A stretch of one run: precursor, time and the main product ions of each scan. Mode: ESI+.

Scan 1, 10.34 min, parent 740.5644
#Peak m/z	rel_int [%]
80.9984	8
158.9603	10
184.0717	16
196.1815	9
242.8414	14
267.2672	9
308.8119	8
379.2739	9
683.4478	9
740.5615	100

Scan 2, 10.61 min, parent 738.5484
#Peak m/z	rel_int [%]
164.9162	19
184.0721	54
186.0741	14
216.9188	20
292.8967	17
350.9387	14
477.0085	14
683.3947	14
735.5838	16
738.5485	100

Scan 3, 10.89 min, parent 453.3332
#Peak m/z	rel_int [%]
107.9672	10
162.0419	11
170.9780	10
187.0370	100
214.0277	11
271.1061	11
282.1351	10
321.0244	11
400.7343	12
453.3351	12

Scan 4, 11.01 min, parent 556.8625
#Peak m/z	rel_int [%]
80.9512	61
147.0175	69
216.9211	94
216.9694	61
226.9571	100
255.0670	56
315.1958	58
352.3078	57
372.1077	62
384.3394	64

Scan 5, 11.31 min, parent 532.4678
#Peak m/z	rel_int [%]
99.1314	25
135.0016	40
158.9641	27
190.0162	30
226.9484	35
242.0522	23
284.2960	41
299.0637	100
340.7549	27
532.4679	61

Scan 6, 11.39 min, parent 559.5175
#Peak m/z	rel_int [%]
124.9396	18
168.0356	16
177.1624	17
206.8878	20
216.9220	20
286.3012	17
295.9055	20
298.0060	17
410.1370	18
559.5169	100

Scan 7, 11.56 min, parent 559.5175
#Peak m/z	rel_int [%]
80.9482	26
98.9196	26
158.9675	36
216.9214	18
226.9437	33
242.8451	15
246.0735	16
257.9988	15
449.2264	15
559.5192	100

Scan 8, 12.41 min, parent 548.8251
#Peak m/z	rel_int [%]
87.0411	42
90.9766	51
107.9682	39
147.0164	48
176.0691	42
216.9199	47
223.9546	39
232.9834	46
282.3111	40
508.5434	100

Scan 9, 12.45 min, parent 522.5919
#Peak m/z	rel_int [%]
162.0513	11
177.1112	9
190.0199	10
216.9197	10
252.2589	12
264.2686	28
265.2812	12
296.1507	9
520.5800	9
522.5955	100

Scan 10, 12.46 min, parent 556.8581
#Peak m/z	rel_int [%]
82.9508	57
87.0429	54
158.9657	91
162.0488	59
214.1402	55
216.9216	57
295.1458	58
321.1299	57
497.2103	67
509.5481	100

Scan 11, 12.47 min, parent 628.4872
#Peak m/z	rel_int [%]
107.9732	14
226.9485	22
266.8613	13
281.1038	14
283.3279	13
298.9819	14
324.1657	15
366.0256	13
560.4996	100
561.5016	55

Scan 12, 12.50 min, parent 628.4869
#Peak m/z	rel_int [%]
134.0152	7
135.0043	7
226.9529	19
269.9811	9
355.0738	8
357.1520	10
530.5363	9
560.5025	100
561.5045	55
562.5175	17

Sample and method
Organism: Homo sapiens
MS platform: maXis
Material: sputum
Method: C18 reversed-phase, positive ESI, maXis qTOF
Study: Cross Sectional CF Sputum Samples
Tags: cystic fibrosis, sputum
MassIVE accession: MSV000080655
